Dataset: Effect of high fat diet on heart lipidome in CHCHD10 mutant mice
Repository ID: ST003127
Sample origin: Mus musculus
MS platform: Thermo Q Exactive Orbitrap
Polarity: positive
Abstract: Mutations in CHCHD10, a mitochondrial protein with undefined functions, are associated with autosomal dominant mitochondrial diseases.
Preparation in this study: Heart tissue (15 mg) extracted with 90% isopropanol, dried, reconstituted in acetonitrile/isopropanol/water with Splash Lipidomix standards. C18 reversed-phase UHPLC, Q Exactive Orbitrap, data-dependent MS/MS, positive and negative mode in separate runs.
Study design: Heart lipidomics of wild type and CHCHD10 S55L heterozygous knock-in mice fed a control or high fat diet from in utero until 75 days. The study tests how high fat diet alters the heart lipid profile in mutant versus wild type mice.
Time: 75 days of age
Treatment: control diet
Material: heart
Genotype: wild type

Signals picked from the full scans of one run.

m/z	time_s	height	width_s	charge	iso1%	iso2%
940.794	1399	1.4e6	17	1	65	-
787.603	1399	5.8e5	20	-	-	-
773.274	1399	3.0e5	18	-	-	-
695.010	1399	2.9e5	26	-	-	-
946.840	1399	2.6e5	13	-	-	-
1008.834	1400	3.2e6	11	1	66	-
750.696	1400	7.0e5	8	1	51	-
852.707	1400	3.7e5	13	-	-	-
501.408	1400	3.2e5	19	-	-	-
735.062	1400	2.8e5	19	-	-	-
856.724	1401	2.2e6	12	1	51	14
1059.851	1401	1.4e6	17	-	-	-
1019.786	1401	1.2e6	11	-	-	-
870.695	1401	8.7e5	7	1	80	-
689.643	1401	3.4e5	12	-	-	-
610.183	1401	2.8e5	11	-	-	-
957.771	1401	2.8e5	5	-	-	-
803.767	1401	2.7e5	11	-	-	-
1121.996	1401	2.6e5	19	-	-	-
916.794	1402	5.9e6	10	1	58	-
837.520	1402	4.2e6	7	1	50	14
906.753	1402	3.8e6	20	1	64	-
1044.798	1402	1.2e6	8	1	84	-
726.659	1402	8.9e5	14	1	48	-
698.664	1402	7.0e5	10	1	55	-
1035.850	1402	5.0e5	17	-	-	-
526.430	1402	3.2e5	14	-	-	-
948.966	1402	3.2e5	14	1	71	-
1000.889	1402	3.1e5	11	-	-	-
825.735	1402	2.7e5	6	-	-	-
945.825	1402	2.7e5	7	-	-	-
724.680	1403	1.7e6	8	1	47	10
752.674	1403	1.5e6	13	1	54	-
942.808	1403	1.2e6	20	-	-	-
738.731	1403	4.9e5	10	1	70	-
1046.854	1403	4.1e5	5	1	74	-
663.627	1403	3.8e5	7	-	-	-
664.732	1403	3.2e5	8	1	64	-
960.857	1403	2.7e5	8	-	-	-
415.211	1403	2.6e5	12	-	-	-
662.947	1405	8.6e5	43	-	-	-
412.450	1405	5.5e5	7	-	-	-
313.273	1405	4.4e5	22	-	-	-
821.662	1405	4.0e5	13	-	-	-
913.764	1405	3.2e5	6	-	-	-
904.939	1405	3.1e5	8	-	-	-
848.681	1405	2.4e5	11	-	-	-
1084.865	1406	3.6e6	11	1	71	34
806.569	1406	1.5e6	25	1	44	-
789.618	1406	5.5e5	19	-	-	-
967.812	1406	5.3e5	20	-	-	-
808.660	1406	4.5e5	7	1	81	-
665.642	1406	3.8e5	8	-	-	-
783.572	1406	3.6e5	20	-	-	-
597.487	1406	3.1e5	8	-	-	-
1022.852	1406	3.0e5	6	-	-	-
536.165	1406	2.9e5	14	-	-	-
752.560	1406	2.6e5	18	-	-	-
694.706	1406	2.6e5	7	-	-	-
781.648	1407	3.2e6	7	1	55	21
964.833	1407	7.0e5	5	1	63	-
848.768	1407	5.2e5	17	1	57	-
825.688	1407	2.7e5	7	-	-	-
897.693	1407	2.6e5	6	-	-	-
852.764	1407	2.5e5	8	-	-	-
804.706	1408	2.2e6	12	1	61	-
949.725	1408	1.2e6	17	1	84	-
1028.862	1408	1.1e6	8	1	59	-
968.819	1408	7.1e5	11	1	56	-
986.814	1408	6.5e5	11	1	75	-
632.528	1408	6.5e5	24	-	-	-
936.800	1408	5.7e5	8	-	-	-
952.830	1408	5.2e5	10	1	61	-
660.952	1408	4.2e5	19	-	-	-
923.709	1408	4.1e5	8	1	86	-
712.680	1408	2.6e5	11	-	-	-
1020.799	1409	3.7e6	13	1	82	-
778.690	1409	2.3e6	12	1	54	-
1014.848	1409	8.3e5	8	1	77	-
904.808	1409	7.0e5	5	-	-	-
790.762	1409	4.6e5	8	1	60	-
965.697	1409	4.4e5	8	1	64	-
956.766	1409	4.1e5	18	-	-	-
778.764	1409	3.9e5	8	-	-	-
766.580	1409	3.5e5	6	-	-	-
999.740	1409	3.4e5	8	-	-	-
862.695	1409	3.3e5	6	-	-	-
1052.862	1409	2.6e5	14	-	-	-
1060.864	1411	1.7e6	10	1	69	22
1010.850	1411	1.6e6	13	1	71	-
1025.897	1411	7.7e5	10	1	78	-
900.801	1411	7.0e5	17	-	-	-
872.743	1411	5.6e5	7	-	-	-
618.513	1411	5.2e5	23	-	-	-
661.951	1411	4.3e5	26	-	-	-
1052.916	1411	4.0e5	6	-	-	-
875.788	1411	3.8e5	20	-	-	-
847.678	1411	3.6e5	13	-	-	-
529.439	1411	3.5e5	22	-	-	-
515.424	1411	3.4e5	23	-	-	-
931.827	1411	3.1e5	5	-	-	-
973.722	1411	3.0e5	7	-	-	-
754.651	1411	2.8e5	11	-	-	-
943.812	1412	8.9e5	19	-	-	-
768.552	1412	7.2e5	37	-	-	-
736.060	1412	4.1e5	16	-	-	-
523.378	1413	9.6e5	8	1	51	-
792.553	1413	9.4e5	31	1	60	-
752.747	1413	6.4e5	6	1	69	-
477.445	1413	4.1e5	7	-	-	-
964.809	1414	4.1e6	7	1	71	34
907.722	1414	3.7e6	8	1	82	24
936.779	1414	3.4e6	8	1	58	22
781.612	1414	3.1e6	8	1	51	14
713.549	1414	2.7e6	8	1	62	24
603.440	1414	2.6e6	8	1	61	-
467.315	1414	2.4e6	8	1	37	-
866.779	1414	2.2e6	8	1	64	22
1046.813	1414	2.2e6	8	1	49	-
671.502	1414	2.2e6	7	1	69	-
535.378	1414	2.2e6	8	1	54	-
924.749	1414	2.0e6	6	-	-	-
645.487	1414	2.0e6	8	1	52	-
932.768	1414	2.0e6	12	1	79	-
399.252	1414	1.5e6	8	1	16	-
591.440	1414	1.4e6	6	1	52	-
441.299	1414	1.4e6	7	1	20	-
509.362	1414	1.3e6	7	1	43	-
577.425	1414	1.3e6	8	1	49	-
739.565	1414	1.2e6	10	-	-	-
984.835	1414	1.2e6	8	1	70	-
455.315	1414	1.1e6	8	-	-	-
740.568	1414	9.1e5	8	-	-	-
831.664	1414	8.2e5	8	-	-	-
395.367	1414	8.1e5	8	-	-	-
1001.755	1414	7.8e5	16	-	-	-
373.237	1414	7.4e5	8	-	-	-
575.409	1414	6.9e5	7	-	-	-
331.190	1414	6.4e5	7	-	-	-
699.533	1414	6.4e5	5	-	-	-
643.471	1414	6.0e5	5	-	-	-
1055.881	1414	5.9e5	16	-	-	-
807.627	1414	5.7e5	8	-	-	-
657.486	1414	5.6e5	8	-	-	-
507.346	1414	5.6e5	7	-	-	-
463.429	1414	5.1e5	5	-	-	-
387.252	1414	2.7e5	6	-	-	-
831.799	1414	2.5e5	10	-	-	-
892.794	1415	5.2e6	10	1	61	18
918.809	1415	4.6e6	11	1	70	-
951.798	1415	4.0e6	10	1	36	-
740.675	1415	3.5e6	11	1	57	14
727.565	1415	1.3e6	10	1	51	-
901.647	1415	1.1e6	11	1	75	-
659.501	1415	1.1e6	8	1	66	-
767.597	1415	7.5e5	10	-	-	-
685.518	1415	6.2e5	6	-	-	-
605.548	1415	5.8e5	6	-	-	-
481.331	1415	5.0e5	7	-	-	-
846.681	1415	4.9e5	6	-	-	-
836.768	1415	4.7e5	20	-	-	-
874.696	1415	4.2e5	7	-	-	-
549.393	1415	2.8e5	6	-	-	-
1036.864	1417	1.2e6	10	1	70	-
823.677	1417	1.1e6	11	1	38	-
804.778	1417	7.4e5	13	1	75	-
327.304	1417	6.3e5	6	-	-	-
550.591	1418	1.5e6	6	1	42	-
975.739	1418	1.4e6	11	1	69	-
944.818	1418	1.3e6	10	1	58	-
1054.878	1418	9.0e5	11	-	-	-
830.794	1418	7.6e5	12	-	-	-
1040.861	1418	5.8e5	12	-	-	-
570.456	1418	4.9e5	6	-	-	-
875.707	1419	2.9e6	16	1	67	-
955.849	1419	2.6e6	12	-	-	-
754.691	1419	2.4e6	13	1	69	12
865.552	1419	2.2e6	7	1	48	-
914.815	1419	2.1e6	8	1	47	-
902.814	1419	1.6e6	18	-	-	-
926.812	1419	1.4e6	18	-	-	-
958.784	1419	1.0e6	16	1	86	-
913.802	1419	9.5e5	16	-	-	-
891.682	1419	6.8e5	10	-	-	-
899.712	1420	2.1e6	10	1	56	-
849.693	1420	1.9e6	8	1	84	-
1048.829	1420	1.6e6	13	1	66	-
897.680	1420	1.0e6	13	-	-	-
877.804	1420	6.8e5	10	-	-	-
916.683	1420	4.8e5	8	-	-	-
797.663	1420	4.6e5	10	-	-	-
759.572	1420	2.5e5	10	-	-	-
917.698	1421	1.7e6	12	1	70	-
853.728	1421	9.1e5	8	-	-	-
873.691	1421	7.2e5	18	-	-	-
1138.877	1421	5.6e5	7	-	-	-
966.846	1423	4.9e6	16	1	62	-
780.706	1423	3.8e6	13	-	-	-
1016.862	1423	2.9e6	8	1	85	-
952.831	1423	2.1e6	10	-	-	-
409.382	1423	9.1e5	13	-	-	-
1030.877	1424	3.9e6	10	1	69	-
941.697	1424	1.9e6	7	1	63	-
962.813	1424	1.8e6	13	1	84	-
879.741	1424	1.6e6	12	-	-	-
968.716	1424	1.2e6	8	-	-	-
967.713	1424	1.0e6	11	-	-	-
1002.759	1424	7.9e5	16	-	-	-
1004.862	1425	4.3e6	8	1	78	-
990.847	1425	3.6e6	11	1	83	-
988.831	1425	1.8e6	10	1	77	-
850.783	1425	7.2e5	19	-	-	-
993.728	1425	5.3e5	7	-	-	-
426.466	1426	1.6e6	6	1	15	-
1056.892	1426	1.1e6	13	1	75	-
987.814	1426	7.3e5	8	-	-	-
1114.879	1426	6.8e5	5	-	-	-
1028.860	1426	5.7e5	5	-	-	-
933.843	1426	5.6e5	5	-	-	-
812.615	1426	3.5e5	8	-	-	-
977.755	1427	2.1e6	12	-	-	-
781.708	1427	1.8e6	14	-	-	-
706.648	1427	8.9e5	10	-	-	-
1003.770	1429	1.7e6	6	-	-	-
883.760	1429	1.4e6	22	-	-	-
1051.847	1429	1.2e6	12	-	-	-
1042.877	1429	1.2e6	6	-	-	-
930.752	1429	9.0e5	10	-	-	-
765.576	1429	8.9e5	17	-	-	-
707.651	1429	6.6e5	7	-	-	-
934.784	1430	4.8e6	13	1	69	-
954.758	1430	4.0e6	20	-	-	-
964.830	1430	3.5e6	13	-	-	-
943.713	1430	2.5e6	8	1	60	-
922.879	1430	2.5e6	6	-	-	-
978.845	1430	2.5e6	17	-	-	-
960.798	1430	1.8e6	14	-	-	-
949.901	1430	7.6e5	6	-	-	-
908.768	1431	5.5e6	12	1	74	-
961.802	1431	1.8e6	7	-	-	-
978.758	1431	1.6e6	11	-	-	-
521.456	1431	7.1e5	12	-	-	-
911.786	1432	4.1e6	24	-	-	-
980.773	1432	1.6e6	7	-	-	-
1050.844	1432	1.3e6	12	-	-	-
1090.877	1432	1.1e6	5	-	-	-
858.823	1432	1.0e6	6	-	-	-
832.809	1432	8.3e5	6	-	-	-
851.708	1434	4.1e6	10	1	46	-
888.800	1434	2.2e6	10	1	52	-
549.487	1434	2.1e6	10	-	-	-
878.813	1434	1.8e6	5	1	60	-
547.471	1434	1.4e6	10	-	-	-
532.410	1434	1.1e6	8	-	-	-
1044.890	1434	7.0e5	8	-	-	-
575.502	1435	5.3e6	13	-	-	-
928.831	1435	5.0e6	8	-	-	-
523.471	1435	5.1e5	14	-	-	-
904.828	1436	3.7e6	11	1	86	-
890.815	1436	2.8e6	10	1	55	-
864.799	1436	1.0e6	10	-	-	-
881.758	1437	5.9e6	10	1	69	-
940.833	1437	5.3e6	12	-	-	-
955.849	1437	5.2e6	10	-	-	-
768.664	1437	3.3e6	10	1	65	-
985.886	1437	2.4e6	8	-	-	-
573.487	1437	2.2e6	10	-	-	-
893.698	1437	2.2e6	11	1	68	-
1058.906	1437	1.7e6	17	1	101	-
910.783	1438	6.0e6	25	-	-	-
855.741	1438	3.5e6	10	1	76	-
1018.877	1440	4.6e6	8	1	78	-
919.714	1440	3.2e6	11	1	67	-
979.770	1440	2.3e6	8	-	-	-
662.947	1440	5.7e5	8	-	-	-
966.846	1441	4.9e6	12	1	63	-
981.865	1441	4.7e6	14	-	-	-
969.727	1441	1.6e6	18	-	-	-
574.490	1441	1.4e6	11	-	-	-
649.517	1441	1.4e6	4	-	-	-
623.503	1441	1.2e6	6	-	-	-
388.341	1441	5.9e5	7	-	-	-
782.722	1443	5.4e6	11	1	57	19
933.786	1443	1.1e6	5	-	-	-
788.614	1443	4.5e5	5	-	-	-
971.743	1444	1.5e6	8	-	-	-
760.583	1444	8.2e5	17	-	-	-
1020.892	1446	4.9e6	11	1	65	25
945.728	1446	3.2e6	6	1	56	-
1060.923	1446	2.2e6	5	-	-	-
988.830	1446	1.5e6	7	1	60	-
409.382	1446	8.1e5	5	-	-	-
907.770	1447	2.9e6	8	-	-	-
981.786	1447	2.0e6	6	1	90	-
1092.894	1447	1.8e6	6	-	-	-
625.518	1447	1.5e6	7	-	-	-
1052.862	1447	1.4e6	8	1	105	-
1046.909	1447	1.2e6	7	-	-	-
997.891	1447	1.0e6	6	-	-	-
810.599	1447	9.2e5	5	-	-	-
962.814	1448	5.0e6	11	1	64	-
885.859	1450	3.1e6	6	1	65	-
893.836	1450	1.9e6	11	-	-	-
856.810	1450	1.7e6	12	-	-	-
549.487	1452	4.9e6	7	1	28	-
987.901	1452	3.9e6	5	-	-	-
523.471	1452	3.2e6	10	1	31	-
921.727	1453	3.9e6	17	1	58	-
907.848	1453	3.6e6	7	-	-	-
857.758	1454	5.3e6	8	1	51	-
875.716	1454	4.3e6	10	-	-	-
875.859	1454	3.8e6	10	-	-	-
892.830	1455	4.2e6	11	-	-	-
551.503	1455	4.0e6	11	-	-	-
895.715	1455	3.7e6	13	-	-	-
906.846	1455	3.0e6	13	-	-	-
853.725	1456	5.2e6	14	1	61	-
372.318	1458	1.6e6	13	-	-	-
996.892	1460	5.9e6	19	1	71	-
1036.923	1460	5.6e6	12	1	70	-
871.756	1460	1.5e6	6	-	-	-
981.786	1460	1.3e6	10	1	76	-
939.817	1461	5.4e6	24	-	-	-
1028.861	1461	5.3e6	13	1	81	-
1022.906	1461	4.0e6	11	1	59	-
956.773	1461	3.4e6	10	-	-	-
1048.924	1461	1.7e6	7	-	-	-
627.534	1461	1.5e6	12	-	-	-
821.741	1461	1.4e6	12	-	-	-
1055.881	1461	1.4e6	6	-	-	-
972.747	1461	1.1e6	4	-	-	-
971.743	1461	1.0e6	6	-	-	-
830.761	1461	5.8e5	5	-	-	-
1062.939	1462	1.9e6	10	1	67	-
856.774	1462	1.8e6	7	-	-	-
882.791	1462	1.8e6	6	-	-	-
919.770	1462	1.2e6	7	-	-	-
834.598	1462	9.6e5	6	-	-	-
814.666	1462	7.9e5	5	-	-	-
983.800	1464	2.7e6	7	1	65	-
990.846	1464	2.2e6	10	1	92	-
969.863	1464	1.9e6	16	-	-	-
1054.878	1464	1.2e6	5	-	-	-
760.584	1464	7.9e5	6	-	-	-
906.790	1465	5.4e6	10	1	65	-
947.743	1465	2.1e6	11	1	59	-
973.757	1465	1.6e6	6	1	63	-
893.753	1465	1.6e6	4	1	89	-
972.798	1465	1.1e6	6	-	-	-
794.721	1465	7.7e5	8	-	-	-
662.947	1465	7.2e5	7	-	-	-
625.519	1466	8.4e5	5	-	-	-
966.846	1467	4.9e6	25	1	81	-
880.774	1467	2.4e6	7	-	-	-
391.283	1467	7.4e5	11	-	-	-
965.834	1468	4.7e6	17	-	-	-
858.787	1468	2.6e6	6	-	-	-
1030.875	1470	4.4e6	22	1	76	30
631.563	1470	1.0e6	10	-	-	-
934.822	1471	5.7e6	13	-	-	-
919.849	1471	5.4e6	18	-	-	-
903.912	1471	4.5e6	10	-	-	-
859.773	1471	2.8e6	6	-	-	-
860.773	1471	2.6e6	10	1	72	-
923.745	1472	4.1e6	14	1	52	-
897.728	1472	3.6e6	14	1	57	-
629.549	1472	3.6e6	7	-	-	-
893.831	1472	3.2e6	17	1	81	-
885.791	1473	4.4e6	10	1	85	-
907.847	1473	3.7e6	8	-	-	-
851.872	1473	2.6e6	10	-	-	-
871.714	1474	1.4e6	13	1	77	-
806.566	1476	3.6e6	10	-	-	-
935.825	1476	3.3e6	13	-	-	-
908.861	1477	2.9e6	11	1	67	-
663.453	1477	1.5e6	168	-	-	-
1038.938	1478	2.3e6	13	-	-	-
829.725	1478	1.1e6	8	-	-	-
1050.939	1478	1.1e6	8	1	65	-
1056.893	1479	1.6e6	8	-	-	-
946.784	1479	1.2e6	18	-	-	-
814.667	1479	8.2e5	6	-	-	-
993.863	1480	2.1e6	20	-	-	-
1024.924	1480	1.7e6	20	1	76	-
1065.959	1480	1.3e6	6	-	-	-
372.319	1480	1.2e6	183	-	-	-
1022.908	1480	1.0e6	13	-	-	-
984.804	1480	7.7e5	8	-	-	-
821.741	1480	6.2e5	11	-	-	-
651.533	1480	5.9e5	10	-	-	-
959.801	1482	4.7e6	12	1	47	-
858.789	1482	3.0e6	11	1	53	-
985.817	1482	2.6e6	11	1	50	27
1039.943	1482	1.9e6	11	-	-	-
879.741	1482	1.3e6	8	1	57	-
974.817	1482	1.2e6	18	1	51	-
1064.955	1482	1.2e6	10	-	-	-
975.774	1482	9.1e5	8	1	58	-
591.533	1482	5.7e5	8	-	-	-
830.728	1482	5.7e5	8	-	-	-
